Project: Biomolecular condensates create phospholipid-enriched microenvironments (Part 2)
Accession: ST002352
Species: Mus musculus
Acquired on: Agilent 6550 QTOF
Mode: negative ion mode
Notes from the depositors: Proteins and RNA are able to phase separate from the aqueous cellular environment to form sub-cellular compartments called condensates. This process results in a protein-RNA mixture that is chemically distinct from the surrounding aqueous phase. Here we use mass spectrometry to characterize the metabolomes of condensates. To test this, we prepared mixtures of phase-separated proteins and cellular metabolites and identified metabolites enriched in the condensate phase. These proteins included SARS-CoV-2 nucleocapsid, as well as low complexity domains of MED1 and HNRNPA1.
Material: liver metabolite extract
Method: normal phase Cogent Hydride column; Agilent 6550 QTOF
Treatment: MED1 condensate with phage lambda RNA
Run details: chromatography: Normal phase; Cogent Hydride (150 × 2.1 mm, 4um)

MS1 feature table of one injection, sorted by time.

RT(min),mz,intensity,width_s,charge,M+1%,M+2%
27.27,226.995,1.6e4,117,-,-,-
27.29,674.041,1.4e4,78,-,-,-
27.29,307.104,1.2e4,17,-,-,-
27.29,254.994,1.2e4,58,-,-,-
27.30,289.273,1.2e4,13,-,-,-
27.32,234.026,1.8e4,138,-,-,-
27.32,189.020,1.2e4,53,-,-,-
27.32,212.981,1.1e4,56,-,-,-
27.34,196.027,1.0e4,7,-,-,-
27.39,279.049,1.3e4,78,-,-,-
27.47,294.984,1.2e4,10,-,-,-
27.50,189.021,1.1e4,8,-,-,-
27.55,153.013,1.3e4,67,-,-,-
27.57,307.104,1.2e4,13,-,-,-
27.64,190.020,1.4e4,70,-,-,-
27.68,132.014,1.6e4,140,-,-,-
27.77,276.994,1.5e4,113,-,-,-
27.77,142.994,1.3e4,9,-,-,-
27.80,153.013,1.2e4,8,-,-,-
27.82,190.020,1.4e4,12,-,-,-
27.95,235.021,1.3e4,6,-,-,-
28.05,120.035,1.4e4,10,-,-,-
28.05,957.183,1.4e4,76,-,-,-
28.15,117.020,1.6e4,125,-,-,-
28.16,295.012,1.5e4,15,-,-,-
28.16,339.019,1.4e4,11,-,-,-
28.30,289.269,1.8e4,11,-,-,-
28.43,140.994,1.7e4,118,-,-,-
28.43,231.051,1.5e4,17,-,-,-
28.45,275.058,1.6e4,122,-,-,-
28.45,430.094,1.6e4,105,-,-,-
28.55,276.994,1.4e4,7,-,-,-
28.58,351.047,1.6e4,7,-,-,-
28.71,289.273,1.9e4,17,-,-,-
28.73,42.002,1.7e4,5,-,-,-
